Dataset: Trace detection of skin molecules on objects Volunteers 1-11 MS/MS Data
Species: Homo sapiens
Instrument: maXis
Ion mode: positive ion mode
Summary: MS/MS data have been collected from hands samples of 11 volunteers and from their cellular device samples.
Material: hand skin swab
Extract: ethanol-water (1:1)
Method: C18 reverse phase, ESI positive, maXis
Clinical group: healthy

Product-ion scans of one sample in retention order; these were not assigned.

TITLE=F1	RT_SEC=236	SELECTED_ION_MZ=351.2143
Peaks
(145.0296,375) | (175.1008,400) | (194.9037,500) | (211.1298,308) | (218.1988,316) | (237.1581,266) | (238.1454,266) | (239.0824,275) | (245.1136,333) | (258.8649,266) |
(267.9381,350) | (270.8794,350) | (276.1785,549) | (299.1010,391) | (302.1666,183) | (303.0004,591) | (308.1842,350) | (312.0474,325) | (315.0090,300) | (320.8996,275) |
(349.2038,375) | (351.2115,999)

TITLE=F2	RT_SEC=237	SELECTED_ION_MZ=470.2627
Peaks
(90.9797,75) | (101.0615,72) | (107.9638,67) | (133.0576,69) | (166.0869,77) | (191.1319,84) | (219.1074,86) | (265.1617,72) | (300.1232,72) | (303.9426,81) |
(305.1574,77) | (349.0269,67) | (404.1670,81) | (409.6956,68) | (412.7729,75) | (415.9023,83) | (451.0171,74) | (453.2183,77) | (459.7674,84) | (467.2553,133) |
(467.7677,77) | (470.2591,999)

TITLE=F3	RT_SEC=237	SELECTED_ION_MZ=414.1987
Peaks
(89.0596,466) | (90.9759,233) | (129.0889,285) | (132.9865,248) | (133.0864,264) | (166.0901,290) | (188.1020,507) | (199.1216,316) | (221.1317,285) | (232.1281,223) |
(243.1495,305) | (249.1122,326) | (262.1326,243) | (276.1651,336) | (303.8455,233) | (305.1817,223) | (318.8682,228) | (344.1948,243) | (360.1685,264) | (368.1996,285) |
(368.9136,331) | (414.1966,999)

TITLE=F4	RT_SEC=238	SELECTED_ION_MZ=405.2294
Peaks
(102.0680,381) | (117.0866,450) | (131.0692,313) | (131.1033,313) | (144.0754,366) | (171.1050,412) | (183.1201,351) | (188.1057,336) | (227.1343,328) | (311.1344,374) |
(311.2361,374) | (339.1803,420) | (370.1332,374) | (371.1977,511) | (379.8346,381) | (381.8101,313) | (387.2010,953) | (388.2023,435) | (391.8434,724) | (396.3879,343) |
(403.2159,381) | (405.2277,999)

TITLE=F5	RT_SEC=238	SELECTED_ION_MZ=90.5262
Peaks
(79.0191,309) | (81.8747,113) | (82.0259,255) | (88.0228,999)

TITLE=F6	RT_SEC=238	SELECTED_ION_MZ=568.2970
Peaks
(133.0805,680) | (168.0720,724) | (210.0818,738) | (235.1254,753) | (270.9151,637) | (276.1484,927) | (278.0355,767) | (279.8292,942) | (299.1040,753) | (306.1725,738) |
(375.0392,710) | (385.1867,767) | (385.6904,710) | (392.1975,666) | (400.7076,695) | (417.1969,767) | (445.9205,623) | (526.2493,767) | (543.6229,680) | (545.8975,999) |
(564.6479,811) | (566.2748,623)

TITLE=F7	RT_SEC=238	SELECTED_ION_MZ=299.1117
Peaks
(169.0610,134) | (173.1114,293) | (207.1288,134) | (208.0917,185) | (243.1276,280) | (253.0672,210) | (257.0662,344) | (257.2448,274) | (257.2990,267) | (266.9458,89) |
(269.9372,261) | (275.2600,197) | (279.0013,350) | (299.1103,999)

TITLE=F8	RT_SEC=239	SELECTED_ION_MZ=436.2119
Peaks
(101.0597,126) | (124.0789,146) | (144.0795,203) | (166.0914,263) | (177.1144,166) | (186.1021,159) | (210.1135,315) | (217.1422,117) | (243.1525,154) | (249.1466,151) |
(249.7968,131) | (279.8092,151) | (283.1761,117) | (310.3278,134) | (392.2054,121) | (413.7390,139) | (416.2063,129) | (421.5182,139) | (433.7246,156) | (434.2301,141) |
(434.4042,134) | (436.2098,999)

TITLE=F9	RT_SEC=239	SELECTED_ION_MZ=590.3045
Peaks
(133.0847,127) | (210.1106,156) | (256.1200,107) | (262.1260,110) | (263.1574,110) | (275.1512,147) | (353.2231,107) | (384.1802,149) | (386.1866,122) | (395.0109,130) |
(526.7421,117) | (530.3223,110) | (540.7794,107) | (547.9533,112) | (554.6686,103) | (577.6332,117) | (578.3122,105) | (586.9885,107) | (587.3196,151) | (587.8149,120) |
(588.7924,103) | (590.3032,999)

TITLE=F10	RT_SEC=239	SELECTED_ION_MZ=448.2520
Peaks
(89.0575,436) | (102.0679,524) | (146.1020,698) | (155.0999,611) | (157.0854,505) | (166.0872,475) | (175.0874,553) | (177.1183,436) | (190.1103,505) | (221.1358,999) |
(283.8727,505) | (310.1877,417) | (327.1032,427) | (390.4232,505) | (401.2014,630) | (419.2184,505) | (428.7190,543) | (438.9699,669) | (440.2311,669) | (445.9947,466) |
(446.1702,436) | (446.2537,737)

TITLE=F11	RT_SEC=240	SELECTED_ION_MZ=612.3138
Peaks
(87.0488,230) | (208.0591,185) | (219.1222,152) | (221.0666,189) | (266.1147,164) | (315.1818,243) | (437.1072,185) | (463.2550,234) | (464.7674,156) | (487.8446,222) |
(525.3056,181) | (554.2943,300) | (569.1232,177) | (579.8249,210) | (584.9509,197) | (586.9152,222) | (586.9822,206) | (603.2407,181) | (609.3377,238) | (609.8388,181) |
(610.3324,197) | (612.3118,999)

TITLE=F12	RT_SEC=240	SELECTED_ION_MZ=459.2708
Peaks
(89.0588,999) | (101.0418,846) | (129.0912,589) | (130.0896,615) | (195.0480,500) | (224.9007,576) | (249.1059,589) | (274.1616,525) | (317.3925,576) | (325.1925,679) |
(375.1897,564) | (395.1416,576) | (398.0527,615) | (410.7550,564) | (427.2422,512) | (428.5134,525) | (435.2271,704) | (436.2261,666) | (450.2360,679) | (457.2513,641) |
(457.3197,525) | (459.2674,576)

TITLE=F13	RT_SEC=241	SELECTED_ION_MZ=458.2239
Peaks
(137.8234,425) | (144.0776,362) | (156.1050,381) | (166.0876,999) | (190.9012,431) | (195.0454,281) | (222.1356,281) | (233.7888,343) | (274.1002,275) | (282.8520,293) |
(293.1494,375) | (319.0497,300) | (323.1231,325) | (359.2447,331) | (371.9035,269) | (414.7192,350) | (443.1870,306) | (447.1820,393) | (455.2576,437) | (455.4888,381) |
(456.3169,281) | (458.2224,924)

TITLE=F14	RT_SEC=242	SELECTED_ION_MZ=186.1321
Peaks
(76.0263,273) | (84.9682,205) | (97.9905,252) | (99.0624,252) | (112.1323,247) | (118.8732,184) | (123.1129,258) | (125.9872,205) | (127.0983,500) | (128.0988,205) |
(135.0796,237) | (144.0110,237) | (145.1039,415) | (161.1043,189) | (161.8878,231) | (162.0017,231) | (163.1133,337) | (163.1378,247) | (163.9389,289) | (164.1192,279) |
(181.1240,768) | (186.1342,999)

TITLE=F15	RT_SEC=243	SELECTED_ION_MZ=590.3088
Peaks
(89.0606,814) | (107.0626,814) | (133.0814,768) | (143.0627,661) | (166.0901,738) | (199.1273,891) | (235.1073,676) | (253.1686,938) | (299.1765,753) | (348.1693,707) |
(364.1731,707) | (365.1568,784) | (374.1735,938) | (379.0831,784) | (429.2426,861) | (478.7591,999) | (481.2603,784) | (488.8336,707) | (489.7795,799) | (498.1871,692) |
(499.2664,753) | (586.6552,676)

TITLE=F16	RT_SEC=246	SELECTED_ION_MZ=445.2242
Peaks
(89.0592,999) | (107.9720,666) | (115.0788,735) | (125.0357,689) | (133.0846,804) | (147.0450,758) | (157.0805,540) | (188.1019,781) | (199.1258,677) | (205.1130,723) |
(221.1366,781) | (223.0404,608) | (243.1681,631) | (261.1160,758) | (278.1384,563) | (288.1411,563) | (308.1588,608) | (322.1832,631) | (330.1752,631) | (363.1944,563) |
(409.1160,666) | (443.2252,746)

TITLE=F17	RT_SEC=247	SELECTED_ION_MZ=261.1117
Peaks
(94.0500,51) | (149.0711,105) | (157.9742,41) | (196.9220,129) | (197.9895,92) | (201.1786,150) | (201.9947,119) | (203.1014,156) | (210.9304,200) | (217.1014,139) |
(219.0693,112) | (236.9359,139) | (241.9416,41) | (243.9908,129) | (244.9361,143) | (249.9260,150) | (258.7401,78) | (261.1091,999)

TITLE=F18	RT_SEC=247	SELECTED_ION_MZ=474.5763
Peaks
(102.0701,186) | (121.1194,194) | (131.0761,206) | (133.0865,243) | (154.0764,235) | (158.0993,210) | (166.0825,255) | (202.1219,218) | (210.1166,190) | (211.1153,206) |
(216.1150,178) | (254.1412,190) | (262.1134,182) | (307.1376,194) | (317.1270,158) | (418.4008,198) | (438.0977,166) | (439.2265,190) | (450.0801,214) | (463.7477,271) |
(472.5681,514) | (474.5731,999)

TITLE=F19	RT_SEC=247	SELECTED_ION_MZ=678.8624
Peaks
(87.0470,292) | (115.0746,215) | (125.0269,266) | (135.1050,297) | (144.0755,241) | (147.0461,241) | (166.0929,292) | (197.0280,241) | (241.0484,210) | (254.1475,287) |
(327.1143,236) | (411.2028,205) | (454.8692,241) | (495.1333,226) | (512.2913,205) | (557.9294,261) | (625.1248,241) | (665.5750,328) | (675.7267,277) | (676.3317,205) |
(676.3695,231) | (678.8605,999)

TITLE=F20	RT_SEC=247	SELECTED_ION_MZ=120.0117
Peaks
(78.9836,284) | (88.0239,247) | (97.0007,265) | (99.9572,284) | (106.0177,284) | (120.0129,999)

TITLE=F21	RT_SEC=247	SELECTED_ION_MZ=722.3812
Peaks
(89.0588,190) | (135.0056,125) | (175.0903,116) | (265.1910,125) | (279.1246,122) | (284.9799,131) | (461.2285,119) | (509.1719,125) | (534.5312,128) | (553.9855,119) |
(582.3183,161) | (590.3415,155) | (622.7352,119) | (627.3297,131) | (628.1419,125) | (678.3297,128) | (678.8323,125) | (697.3105,131) | (709.0239,190) | (719.8633,119) |
(719.9006,170) | (722.3796,999)

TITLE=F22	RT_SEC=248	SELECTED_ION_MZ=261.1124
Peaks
(144.9722,132) | (200.9333,122) | (215.1338,146) | (218.9398,91) | (225.1336,146) | (243.0846,152) | (244.9362,125) | (256.9167,129) | (261.1090,999)

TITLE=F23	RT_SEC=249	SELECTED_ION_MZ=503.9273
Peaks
(87.0470,618) | (133.0830,999) | (140.1611,476) | (143.1032,535) | (144.0755,583) | (166.0935,654) | (170.0091,595) | (177.0776,595) | (188.1031,630) | (195.0759,690) |
(199.1106,618) | (201.8223,559) | (207.0547,833) | (210.1138,511) | (214.0150,476) | (254.1444,488) | (286.1529,773) | (359.1699,559) | (408.3484,488) | (501.7806,690) |
(501.9147,583) | (503.9226,785)

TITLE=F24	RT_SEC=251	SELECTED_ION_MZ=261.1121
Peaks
(163.1911,24) | (195.9742,204) | (196.0076,47) | (198.9646,153) | (219.0075,141) | (219.9386,219) | (220.0389,149) | (236.0201,129) | (238.0686,133) | (243.1807,165) |
(249.0213,74) | (249.9763,188) | (261.1112,999)

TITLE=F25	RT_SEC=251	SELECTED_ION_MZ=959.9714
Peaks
(210.0849,272) | (290.0892,338) | (308.8130,279) | (422.8550,389) | (480.9943,309) | (507.7682,272) | (560.1914,404) | (574.2737,323) | (589.2499,287) | (649.7335,264) |
(729.8873,323) | (746.1286,353) | (770.8421,257) | (822.0644,338) | (853.3201,287) | (863.2780,272) | (901.4346,287) | (956.5191,360) | (958.0021,353) | (958.0883,294) |
(958.3715,345) | (959.9627,999)

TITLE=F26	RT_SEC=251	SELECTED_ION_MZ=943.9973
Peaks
(80.9452,291) | (217.0809,372) | (223.1059,354) | (241.1009,409) | (269.0625,300) | (288.0974,309) | (347.7983,472) | (413.2663,390) | (491.1319,354) | (491.1716,309) |
(625.7565,345) | (651.1689,472) | (758.5829,427) | (760.7811,372) | (811.8321,436) | (812.9488,300) | (815.4629,427) | (858.5453,327) | (897.1522,309) | (901.3151,354) |
(909.0941,481) | (943.9996,999)

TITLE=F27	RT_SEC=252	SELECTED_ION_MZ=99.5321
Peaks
(79.0171,543) | (83.9921,543) | (87.0043,684) | (88.0238,662) | (96.0861,348) | (97.0318,999) | (97.9885,435)

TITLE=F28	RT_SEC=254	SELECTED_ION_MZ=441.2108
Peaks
(114.0591,527) | (131.0692,555) | (161.0563,555) | (222.1487,680) | (273.7774,749) | (284.8153,666) | (301.1509,694) | (311.2713,513) | (342.1758,555) | (346.9641,790) |
(351.0587,527) | (354.0948,874) | (375.2052,569) | (385.2143,777) | (409.1282,555) | (415.1240,555) | (425.3205,569) | (438.7223,805) | (438.8305,541) | (438.8888,735) |
(438.9768,999) | (439.4807,555)

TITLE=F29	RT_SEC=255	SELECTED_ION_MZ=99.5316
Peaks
(79.0153,250) | (88.0219,228) | (97.0278,999)

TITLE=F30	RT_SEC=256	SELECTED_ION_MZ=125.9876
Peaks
(84.9638,966) | (97.9903,999) | (118.0029,633) | (125.9848,566)

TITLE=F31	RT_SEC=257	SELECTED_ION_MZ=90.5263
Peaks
(79.0166,999) | (87.0041,445) | (88.0213,954) | (88.1283,109)

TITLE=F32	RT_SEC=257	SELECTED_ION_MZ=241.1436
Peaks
(113.0607,251) | (131.0440,346) | (152.9574,212) | (176.9794,134) | (189.1079,195) | (197.0305,268) | (198.9587,301) | (198.9839,167) | (213.0207,179) | (220.0827,307) |
(231.1078,73) | (238.0529,162) | (241.1439,999)

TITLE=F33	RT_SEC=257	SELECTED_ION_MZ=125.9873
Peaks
(84.9591,543) | (97.9903,558) | (100.0764,485) | (103.0326,999) | (124.0434,808) | (125.9847,220)

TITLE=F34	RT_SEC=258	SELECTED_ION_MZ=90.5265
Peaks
(79.0177,738) | (79.0400,146) | (88.0231,999) | (88.0854,131)

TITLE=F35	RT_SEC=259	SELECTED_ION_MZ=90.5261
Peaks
(79.0154,328) | (87.0024,207) | (88.0229,999)

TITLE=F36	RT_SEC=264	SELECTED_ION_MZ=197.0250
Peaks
(135.0470,398) | (144.0609,85) | (153.0804,144) | (154.9661,254) | (158.0026,195) | (170.0087,279) | (174.9727,999)

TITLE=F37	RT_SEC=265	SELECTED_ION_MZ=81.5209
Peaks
(79.0175,999) | (79.1302,119)

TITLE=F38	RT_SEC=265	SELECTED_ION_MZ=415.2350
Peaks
(113.0099,459) | (123.0508,399) | (133.0849,579) | (179.0677,500) | (216.9691,489) | (227.1297,999) | (250.9420,430) | (258.1097,449) | (269.8976,439) | (327.8802,389) |
(333.9475,399) | (336.0479,410) | (350.8009,399) | (353.8659,399) | (377.0675,529) | (385.1979,399) | (395.8410,589) | (395.9755,449) | (399.4460,430) | (413.0995,469) |
(413.1562,399) | (413.2613,449)

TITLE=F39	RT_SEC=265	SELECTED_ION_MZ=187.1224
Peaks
(77.9334,590) | (133.1056,372) | (145.1028,536) | (146.9613,300) | (163.1095,418) | (163.1501,82) | (163.1704,127) | (163.9411,372) | (182.1280,599) | (184.1358,372) |
(187.1199,999)

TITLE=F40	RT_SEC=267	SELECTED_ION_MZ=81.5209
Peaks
(79.0159,999) | (79.3798,224) | (79.5181,392)

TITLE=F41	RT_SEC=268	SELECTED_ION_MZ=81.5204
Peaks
(79.0170,999)

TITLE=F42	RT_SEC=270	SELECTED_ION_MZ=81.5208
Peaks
(79.0174,999)

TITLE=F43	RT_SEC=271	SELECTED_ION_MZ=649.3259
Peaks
(124.0878,333) | (177.1136,301) | (199.1244,243) | (217.9137,264) | (228.0493,238) | (270.0876,248) | (279.0612,259) | (283.1862,222) | (322.1546,248) | (349.1085,275) |
(432.2101,233) | (468.1735,254) | (528.7435,211) | (547.3298,206) | (574.0872,243) | (606.5668,211) | (626.0246,264) | (627.0700,375) | (646.0018,217) | (646.3304,238) |
(646.7654,233) | (649.3290,999)

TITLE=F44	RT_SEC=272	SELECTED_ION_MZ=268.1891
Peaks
(149.1274,296) | (151.0450,336) | (227.0293,344) | (266.1633,256) | (268.1870,999)

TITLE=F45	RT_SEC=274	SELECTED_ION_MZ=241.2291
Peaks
(99.0428,321) | (113.0504,229) | (143.9969,412) | (155.1053,284) | (179.0843,697) | (181.1931,302) | (198.9621,293) | (205.1561,156) | (215.0523,431) | (218.0082,477) |
(219.0902,394) | (223.2161,458) | (225.0383,312) | (236.9501,440) | (241.2271,999)

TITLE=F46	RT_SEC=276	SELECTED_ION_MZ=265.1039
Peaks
(160.9804,54) | (184.1306,387) | (196.9524,441) | (209.0481,333) | (222.1916,333) | (223.1740,333) | (236.0350,351) | (243.0036,369) | (265.1024,999)

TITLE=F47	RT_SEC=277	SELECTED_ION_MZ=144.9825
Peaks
(84.9571,366) | (104.0121,374) | (116.0022,325) | (121.9652,414) | (122.0196,999) | (131.9632,617) | (134.9177,276) | (142.9983,439) | (144.9830,609)

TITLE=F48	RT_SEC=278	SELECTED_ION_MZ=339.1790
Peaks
(139.1124,223) | (205.1353,213) | (227.1606,191) | (235.0548,181) | (259.1298,191) | (259.8961,292) | (260.1521,202) | (276.0553,255) | (296.8684,175) | (297.1735,186) |
(299.9020,260) | (300.9465,154) | (319.1516,149) | (327.2249,213) | (337.1569,197) | (339.1791,999)

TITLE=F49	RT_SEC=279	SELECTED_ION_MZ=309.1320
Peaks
(135.0678,137) | (286.9367,97) | (307.2028,97) | (309.1291,999)

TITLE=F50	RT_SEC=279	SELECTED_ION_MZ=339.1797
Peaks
(227.1590,137) | (243.0530,234) | (266.2020,197) | (270.0186,179) | (277.1174,197) | (279.9953,179) | (286.0904,280) | (298.9009,151) | (304.0185,192) | (311.0708,60) |
(315.1885,133) | (315.2202,55) | (337.0916,243) | (339.1789,999)

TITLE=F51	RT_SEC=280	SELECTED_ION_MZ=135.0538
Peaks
(135.0127,176) | (135.0518,999)

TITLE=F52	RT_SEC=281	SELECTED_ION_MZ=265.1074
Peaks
(107.9660,97) | (125.1293,115) | (133.9955,77) | (157.0209,100) | (205.1304,36) | (207.1378,87) | (214.8627,194) | (218.9400,95) | (223.0853,123) | (224.1351,120) |
(257.8900,66) | (262.9514,38) | (265.1060,999)

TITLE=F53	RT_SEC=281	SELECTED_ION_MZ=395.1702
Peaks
(133.9863,102) | (172.1449,119) | (239.9321,147) | (248.9681,157) | (257.2516,164) | (260.9557,140) | (288.1347,20) | (298.1182,201) | (309.1383,153) | (311.1558,65) |
(334.1957,51) | (336.0197,177) | (336.9135,170) | (341.0918,143) | (350.0648,194) | (357.8853,205) | (366.3515,143) | (385.1601,198) | (391.2850,92) | (391.8203,95) |
(393.2388,123) | (395.1683,999)

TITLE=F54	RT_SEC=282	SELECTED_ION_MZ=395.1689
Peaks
(199.1414,37) | (203.0192,115) | (225.8652,155) | (241.0021,84) | (244.1088,143) | (265.0906,109) | (300.8646,81) | (311.1906,189) | (313.0564,71) | (315.1219,140) |
(323.3697,115) | (325.1317,68) | (344.7782,143) | (345.9795,133) | (350.9172,174) | (372.9396,174) | (373.1355,47) | (377.2460,87) | (389.3201,40) | (393.2069,121) |
(393.2385,99) | (395.1670,999)

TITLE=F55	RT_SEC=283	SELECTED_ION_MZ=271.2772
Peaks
(95.0809,289) | (107.0523,486) | (125.9939,184) | (135.0056,263) | (156.9759,296) | (183.1766,237) | (203.1014,237) | (209.9552,276) | (212.9049,171) | (231.1233,270) |
(231.8859,309) | (240.1260,342) | (240.2312,999) | (241.0515,368) | (241.2374,342) | (247.9553,138) | (248.0086,263) | (249.1311,361) | (254.2725,322) | (255.2457,276) |
(269.2811,289) | (271.2765,776)

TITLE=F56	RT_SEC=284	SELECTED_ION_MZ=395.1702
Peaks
(166.0872,144) | (169.1229,188) | (222.8203,104) | (233.1439,208) | (245.0819,192) | (262.8571,108) | (267.1730,164) | (295.9030,160) | (308.2952,68) | (308.8996,136) |
(323.1544,140) | (326.2005,228) | (337.8769,128) | (351.8521,96) | (353.1852,188) | (367.2340,156) | (372.9887,120) | (373.1577,136) | (373.2729,116) | (375.8712,144) |
(377.1486,136) | (395.1685,999)

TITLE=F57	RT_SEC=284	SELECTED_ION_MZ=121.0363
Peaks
(90.0184,999) | (99.9848,701) | (121.0403,893)

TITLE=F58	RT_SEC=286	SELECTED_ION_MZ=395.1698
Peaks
(121.8779,164) | (150.1395,24) | (153.8987,164) | (193.0643,188) | (229.9847,140) | (230.0903,132) | (243.3015,72) | (277.1443,172) | (289.0973,156) | (304.8274,112) |
(318.1264,188) | (323.6629,136) | (347.8723,116) | (350.2021,128) | (361.9864,48) | (377.2613,140) | (378.2664,104) | (379.2340,124) | (381.6741,84) | (393.0451,128) |
(393.3251,60) | (395.1673,999)

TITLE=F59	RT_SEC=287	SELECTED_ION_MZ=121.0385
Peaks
(82.0314,297) | (84.9627,374) | (106.0648,309) | (121.0388,999)

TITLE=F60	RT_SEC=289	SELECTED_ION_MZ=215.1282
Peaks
(75.9396,396) | (96.8616,48) | (105.0548,999) | (142.0225,412) | (161.1294,373) | (170.0167,206) | (172.0402,444) | (172.9807,254) | (179.9926,500) | (188.0211,254) |
(203.9496,389)

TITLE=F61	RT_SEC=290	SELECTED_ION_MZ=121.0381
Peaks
(88.0238,591) | (90.9835,836) | (97.0124,652) | (102.0318,999) | (103.9696,265) | (111.0439,938) | (121.0416,489)

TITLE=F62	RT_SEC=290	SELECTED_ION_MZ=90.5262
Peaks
(78.6850,210) | (79.0167,793) | (79.5235,157) | (81.4559,60) | (81.7146,146) | (88.0230,999) | (88.5227,191) | (90.5249,157)

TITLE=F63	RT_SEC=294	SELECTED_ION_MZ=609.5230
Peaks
(119.9424,96) | (122.0909,134) | (193.7696,110) | (221.1435,100) | (272.1573,85) | (294.2419,999) | (295.2426,226) | (296.2595,102) | (297.2599,85) | (310.2299,114) |
(346.2124,75) | (404.2589,83) | (415.1725,118) | (422.2129,108) | (431.9001,94) | (438.6762,81) | (482.8758,96) | (483.9427,132) | (493.9079,102) | (528.6934,81) |
(547.2230,126) | (607.2971,83)
